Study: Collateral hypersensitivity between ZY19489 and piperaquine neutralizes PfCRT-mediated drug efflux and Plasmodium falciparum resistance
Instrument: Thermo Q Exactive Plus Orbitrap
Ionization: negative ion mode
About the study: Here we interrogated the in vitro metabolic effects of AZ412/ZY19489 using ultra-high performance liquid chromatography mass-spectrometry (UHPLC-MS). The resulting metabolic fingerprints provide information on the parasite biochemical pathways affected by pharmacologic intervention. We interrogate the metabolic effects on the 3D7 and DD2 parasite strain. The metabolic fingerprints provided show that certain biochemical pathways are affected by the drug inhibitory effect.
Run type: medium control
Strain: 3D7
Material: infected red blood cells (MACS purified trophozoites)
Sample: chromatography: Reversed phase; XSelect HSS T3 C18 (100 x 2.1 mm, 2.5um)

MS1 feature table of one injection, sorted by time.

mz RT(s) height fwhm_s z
555.476 1174 6.2e4 4 -
649.555 1174 5.9e4 3 -
692.488 1174 5.7e4 3 -
362.285 1174 4.7e5 5 1
471.293 1174 2.4e5 6 -
449.265 1174 2.3e5 6 1
386.329 1174 1.6e5 5 -
430.257 1174 1.5e5 6 -
757.512 1174 1.4e5 3 1
634.482 1174 1.3e5 6 1
690.509 1174 1.3e5 5 -
565.208 1174 9.8e4 5 -
716.537 1174 9.8e4 5 -
429.279 1174 9.1e4 5 -
356.318 1174 8.1e4 3 -
487.302 1174 7.5e4 5 -
366.258 1174 7.0e4 4 -
596.430 1174 6.0e4 3 -
324.219 1175 6.3e5 7 1
320.224 1175 5.9e5 6 1
357.277 1175 4.4e5 6 1
662.586 1175 3.8e5 5 1
730.504 1175 3.5e5 5 1
295.240 1175 3.1e5 6 1
667.504 1175 3.1e5 5 1
716.488 1175 2.9e5 4 1
467.187 1175 2.8e5 6 1
543.226 1175 2.4e5 5 1
338.235 1175 2.3e5 10 1
402.343 1175 1.7e5 20 -
666.472 1175 1.7e5 5 1
344.224 1175 1.6e5 8 -
333.232 1175 1.5e5 5 -
463.250 1175 1.4e5 6 -
688.493 1175 1.2e5 5 1
425.220 1175 1.2e5 6 -
568.435 1175 1.1e5 5 -
652.493 1175 1.0e5 6 -
651.481 1175 1.0e5 5 -
665.524 1175 9.6e4 3 -
544.288 1175 9.5e4 6 -
719.535 1175 9.5e4 5 -
594.414 1175 8.5e4 6 -
648.462 1175 7.2e4 5 -
681.520 1175 7.1e4 3 -
665.488 1175 7.0e4 4 -
465.238 1175 5.6e4 3 -
443.387 1175 5.5e4 4 -
408.240 1175 5.8e5 6 1
636.462 1175 4.6e5 4 1
384.196 1175 3.5e5 6 1
398.211 1175 3.4e5 6 1
703.540 1175 2.8e5 5 1
595.507 1175 2.4e5 4 1
441.407 1175 1.4e5 7 -
431.314 1175 8.1e4 19 -
680.597 1175 6.4e4 5 -
260.187 1176 1.7e5 5 -
658.444 1176 7.9e4 3 -
617.419 1176 7.2e4 2 -
257.177 1176 6.1e4 4 -
525.392 1176 5.5e4 4 -
401.340 1177 5.9e5 21 -
366.303 1177 5.9e5 5 1
300.238 1177 2.5e5 20 -
263.130 1177 2.4e5 7 -
304.170 1177 2.2e5 6 -
336.292 1177 1.1e5 5 -
495.346 1177 1.0e5 6 -
265.193 1177 9.8e4 9 -
304.193 1177 7.0e4 6 -
535.413 1177 6.6e4 5 -
591.440 1177 6.3e4 3 -
559.375 1177 6.2e4 3 -
562.424 1177 6.0e4 4 -
537.392 1177 3.9e5 4 1
604.471 1177 3.2e5 4 1
373.221 1177 3.0e5 5 -
358.225 1177 1.9e5 77 -
350.196 1177 1.8e5 5 -
321.256 1177 9.7e4 39 -
331.217 1177 6.1e4 9 -
567.403 1177 5.8e4 3 -
622.482 1177 5.5e4 2 -
578.419 1178 5.6e5 4 1
263.214 1178 3.4e5 5 1
341.319 1178 3.2e5 16 1
636.534 1178 1.1e5 5 -
301.251 1178 1.1e5 8 -
592.435 1178 9.7e4 5 -
551.408 1178 9.0e4 6 -
364.182 1178 7.4e4 4 -
410.340 1178 7.1e4 5 -
306.167 1178 6.8e4 5 -
359.212 1178 3.2e5 5 1
323.235 1178 2.5e5 7 1
293.188 1178 2.3e5 6 -
348.219 1178 1.9e5 18 -
395.257 1178 1.4e5 27 -
536.372 1178 1.4e5 5 -
404.228 1178 1.0e5 5 -
608.430 1178 6.4e4 5 -
430.302 1178 6.0e4 16 -
355.225 1179 4.0e5 6 1
280.180 1179 2.5e5 5 -
388.234 1179 6.9e4 6 -
377.240 1179 6.0e4 9 -
413.340 1179 5.9e4 8 -
469.330 1179 5.9e4 5 -
381.314 1179 5.9e4 25 -
391.275 1180 4.1e5 9 -
294.209 1180 2.2e5 17 1
409.272 1180 2.2e5 43 1
603.440 1180 1.3e5 3 -
279.161 1180 1.1e5 6 -
400.291 1180 6.0e4 19 -
356.265 1180 5.6e4 24 -
336.219 1180 1.6e5 51 -
355.298 1180 1.3e5 10 -
393.272 1180 1.3e5 8 -
332.245 1180 1.1e5 6 -
661.555 1180 6.9e4 4 -
644.467 1180 5.9e4 3 -
349.251 1181 5.9e5 8 1
286.203 1181 2.7e5 11 1
332.224 1181 2.7e5 6 1
440.265 1181 1.6e5 5 -
316.229 1181 1.4e5 6 -
470.398 1181 1.3e5 8 1
484.414 1181 1.2e5 6 -
396.240 1181 1.0e5 28 -
325.204 1181 8.9e4 12 -
405.260 1181 7.7e4 13 -
368.293 1181 7.5e4 8 -
439.268 1181 6.6e4 4 -
371.329 1181 6.2e4 8 -
290.214 1181 5.7e4 12 -
385.228 1181 3.6e5 8 1
392.278 1181 8.2e4 9 -
357.229 1181 6.9e4 7 -
313.222 1181 6.6e4 11 -
561.393 1181 6.5e4 5 -
371.256 1182 3.8e5 9 1
347.212 1182 1.4e5 10 -
494.398 1182 1.2e5 6 -
363.225 1182 6.1e4 9 -
316.250 1182 5.3e5 5 1
359.293 1182 4.0e5 6 1
364.251 1182 2.0e5 10 -
386.212 1182 1.9e5 9 -
340.251 1182 1.7e5 6 -
296.224 1182 1.5e5 6 -
331.181 1182 1.4e5 10 -
392.210 1182 1.1e5 5 -
352.262 1182 8.0e4 7 -
380.293 1182 7.4e4 21 -
388.209 1182 6.3e4 6 -
321.214 1182 5.7e4 8 -
379.225 1182 5.5e4 9 -
305.209 1183 2.2e5 5 -
318.230 1183 1.8e5 9 -
365.223 1183 1.2e5 5 -
292.206 1183 1.1e5 4 -
285.127 1183 1.0e5 4 -
299.271 1183 9.6e4 6 -
293.196 1183 9.6e4 6 -
354.240 1183 9.4e4 5 -
435.271 1183 9.2e4 4 -
362.212 1183 7.1e4 18 -
377.246 1183 6.9e4 65 -
323.272 1183 6.6e4 5 -
416.303 1183 6.5e4 4 -
523.340 1183 6.2e4 9 -
293.225 1183 6.2e4 7 -
281.165 1183 5.9e4 4 -
280.229 1183 5.8e4 4 -
258.208 1183 5.6e4 7 -
311.235 1184 2.0e5 17 -
328.170 1184 1.8e5 5 -
294.220 1184 1.1e5 6 -
330.167 1184 6.5e4 4 -
331.225 1184 6.0e4 6 -
335.248 1184 5.9e4 5 -
444.309 1184 5.8e4 7 -
453.371 1184 5.4e5 6 1
361.228 1184 1.6e5 10 -
393.350 1184 9.8e4 7 -
401.223 1184 7.0e4 30 -
275.187 1185 4.3e5 5 1
429.327 1185 1.4e5 6 -
425.267 1185 1.2e5 13 -
438.288 1185 1.1e5 10 -
526.497 1185 1.0e5 5 -
456.302 1185 9.7e4 6 -
389.246 1185 7.9e4 8 -
276.198 1185 7.8e4 18 -
420.325 1185 7.3e4 6 -
415.356 1185 7.3e4 14 -
316.170 1185 3.3e5 6 1
473.220 1185 2.9e5 5 1
384.241 1185 2.6e5 6 1
313.215 1185 2.3e5 16 -
386.256 1185 1.7e5 18 -
395.245 1185 1.2e5 5 -
377.295 1185 9.8e4 21 -
403.262 1185 8.5e4 10 -
360.196 1185 8.4e4 6 -
392.319 1185 7.2e4 13 -
345.277 1185 6.9e4 8 -
307.204 1185 6.8e4 11 -
521.361 1185 6.8e4 5 -
470.406 1185 6.4e4 15 -
338.173 1185 6.1e4 3 -
406.262 1185 5.8e4 9 -
251.154 1186 3.6e5 5 1
362.284 1186 2.6e5 8 -
419.233 1186 1.1e5 10 -
426.343 1186 8.7e4 8 -
362.246 1186 8.0e4 7 -
389.223 1186 7.9e4 26 -
607.508 1186 1.4e5 5 -
542.481 1186 6.8e4 2 -
331.174 1186 6.5e4 69 -
328.287 1186 5.6e4 11 -
266.213 1187 6.2e5 6 1
350.235 1187 5.3e5 12 1
330.230 1187 4.8e5 15 1
621.524 1187 4.3e5 5 1
284.224 1187 4.2e5 6 1
609.524 1187 3.2e5 4 1
290.177 1187 2.3e5 6 1
373.228 1187 2.1e5 6 -
350.283 1187 8.7e4 6 -
432.332 1188 6.3e5 5 1
431.336 1188 3.1e5 5 1
277.145 1188 2.9e5 5 1
408.311 1188 2.8e5 5 1
469.403 1188 2.3e5 15 -
358.217 1188 1.6e5 20 1
291.161 1188 1.6e5 5 -
306.185 1188 1.3e5 12 -
611.540 1188 1.1e5 4 -
597.523 1188 1.0e5 4 -
595.508 1188 9.0e4 3 -
680.598 1188 6.4e4 3 -
649.555 1188 6.0e4 3 -
285.175 1188 5.8e4 3 -
647.539 1188 5.7e4 2 -
422.296 1188 4.3e5 5 1
653.623 1188 2.8e5 4 1
445.322 1188 1.8e5 12 1
350.175 1188 1.3e5 7 -
384.267 1188 8.4e4 5 -
626.550 1188 7.8e4 6 -
329.209 1188 7.2e4 6 -
356.318 1188 7.2e4 13 -
364.282 1188 7.0e4 5 -
375.225 1188 6.6e4 5 -
485.434 1188 6.0e4 6 -
662.587 1188 5.9e4 5 -
675.604 1188 5.6e4 2 -
403.275 1189 5.6e5 5 1
427.319 1189 2.8e5 6 1
515.369 1189 1.8e5 5 1
265.182 1189 1.7e5 5 -
346.204 1189 1.1e5 6 -
514.373 1189 1.0e5 5 -
487.302 1189 3.3e5 5 1
351.225 1189 2.4e5 5 -
543.364 1189 2.1e5 5 1
285.219 1189 1.4e5 11 -
542.368 1189 1.1e5 5 -
345.233 1189 9.9e4 8 -
481.349 1189 7.1e4 16 -
309.256 1189 6.7e4 11 -
439.356 1190 3.8e5 10 1
421.272 1190 3.3e5 6 1
486.306 1190 1.8e5 5 -
372.277 1190 1.6e5 5 -
321.196 1190 1.4e5 10 -
342.266 1190 9.9e4 7 -
433.358 1190 9.0e4 6 -
374.276 1190 8.3e4 5 -
413.275 1190 6.3e4 8 -
313.251 1191 4.9e5 6 1
579.474 1191 6.9e4 2 -
351.207 1191 5.5e4 4 -
557.492 1191 3.2e5 4 1
525.393 1191 2.7e5 5 1
544.435 1191 1.1e5 4 -
290.190 1191 8.6e4 4 -
553.424 1191 8.2e4 5 -
540.403 1191 8.1e4 5 -
374.212 1191 6.2e4 23 -
375.251 1191 6.1e4 6 -
551.408 1191 5.8e4 5 -
485.398 1192 1.9e5 4 1
314.235 1192 1.7e5 7 -
530.419 1192 1.6e5 4 -
582.451 1192 1.0e5 7 -
531.403 1192 9.9e4 5 -
499.377 1192 9.2e4 4 -
529.387 1192 9.1e4 5 -
554.419 1192 8.1e4 4 -
542.419 1192 7.2e4 4 -
481.366 1192 6.5e4 3 -
321.214 1192 5.7e4 4 -
512.408 1192 5.3e5 4 1
326.166 1192 4.1e5 5 1
566.456 1192 3.9e5 4 1
312.181 1192 3.6e5 5 1
281.224 1192 3.4e5 6 1
483.344 1192 2.7e5 4 1
291.198 1192 2.2e5 5 -
514.424 1192 2.1e5 4 1
334.209 1192 1.8e5 5 -
350.218 1192 1.7e5 5 -
503.408 1192 1.4e5 4 -
596.467 1192 1.2e5 5 -
459.346 1192 1.2e5 5 -
501.393 1192 1.1e5 5 -
515.408 1192 1.1e5 6 -
584.467 1192 1.1e5 5 -
583.435 1192 1.0e5 4 -
349.222 1192 9.8e4 6 -
288.136 1192 8.4e4 4 -
497.398 1192 8.3e4 12 -
600.462 1192 7.7e4 4 -
581.419 1192 7.2e4 5 -
510.393 1192 7.0e4 4 -
480.382 1192 6.8e4 4 -
540.440 1192 6.4e4 4 -
562.453 1192 6.1e4 4 -
443.350 1192 5.9e4 12 -
513.393 1193 2.8e5 6 1
511.377 1193 1.8e5 5 1
389.304 1193 1.1e5 5 -
556.435 1193 6.4e4 4 -
598.446 1193 6.2e4 4 -
390.230 1193 5.5e4 25 -
401.259 1193 4.9e5 6 1
510.429 1193 7.2e4 4 -
279.245 1194 4.3e5 5 1
568.434 1194 7.1e4 5 -
539.408 1194 6.7e4 6 -
487.413 1195 1.4e5 5 -
471.363 1195 1.2e5 6 -
426.324 1195 1.1e5 6 -
421.249 1195 8.3e4 18 -
564.440 1195 6.9e4 4 -
332.188 1195 2.8e5 9 1
483.382 1195 1.5e5 6 -
535.375 1195 5.8e4 3 -
337.251 1196 6.3e5 6 1
263.166 1196 1.4e5 5 -
567.440 1196 1.2e5 5 -
324.256 1196 9.8e4 16 -
427.355 1196 9.6e4 15 -
406.238 1196 5.9e4 22 -
352.251 1196 5.7e5 8 1
279.209 1196 4.0e5 6 1
256.229 1196 3.9e5 5 1
387.237 1196 3.6e5 5 1
292.206 1196 2.7e5 5 1
364.212 1196 1.9e5 5 -
492.408 1196 1.6e5 15 -
369.314 1196 1.6e5 8 -
523.413 1196 1.3e5 13 -
378.197 1196 9.7e4 4 -
319.189 1196 9.0e4 6 -
539.445 1196 6.8e4 2 -
650.477 1196 6.7e4 5 -
334.204 1196 6.4e4 67 -
368.246 1197 4.8e5 19 1
380.246 1197 4.5e5 6 1
617.456 1197 4.1e5 3 1
308.224 1197 2.4e5 11 1
345.241 1197 1.3e5 23 -
619.472 1197 9.5e4 5 -
344.201 1197 7.5e4 8 -
400.319 1197 6.8e4 5 -
431.233 1197 6.4e4 23 -
561.393 1197 6.1e4 4 -
440.259 1197 6.1e4 5 -
402.207 1197 5.5e4 15 -
455.278 1198 7.0e4 8 -
428.267 1198 6.9e4 30 -
496.414 1198 5.7e4 16 -
474.372 1198 8.9e4 5 -
433.273 1198 6.6e4 53 -
338.193 1198 5.6e4 4 -
480.419 1198 5.5e4 11 -
308.201 1199 4.0e5 5 1
397.272 1199 3.4e5 14 1
336.196 1199 1.7e5 11 -
404.222 1199 1.5e5 6 -
425.259 1199 7.7e4 5 -
411.361 1199 5.9e4 12 -
450.307 1199 5.5e4 9 -
321.220 1199 3.8e5 5 1
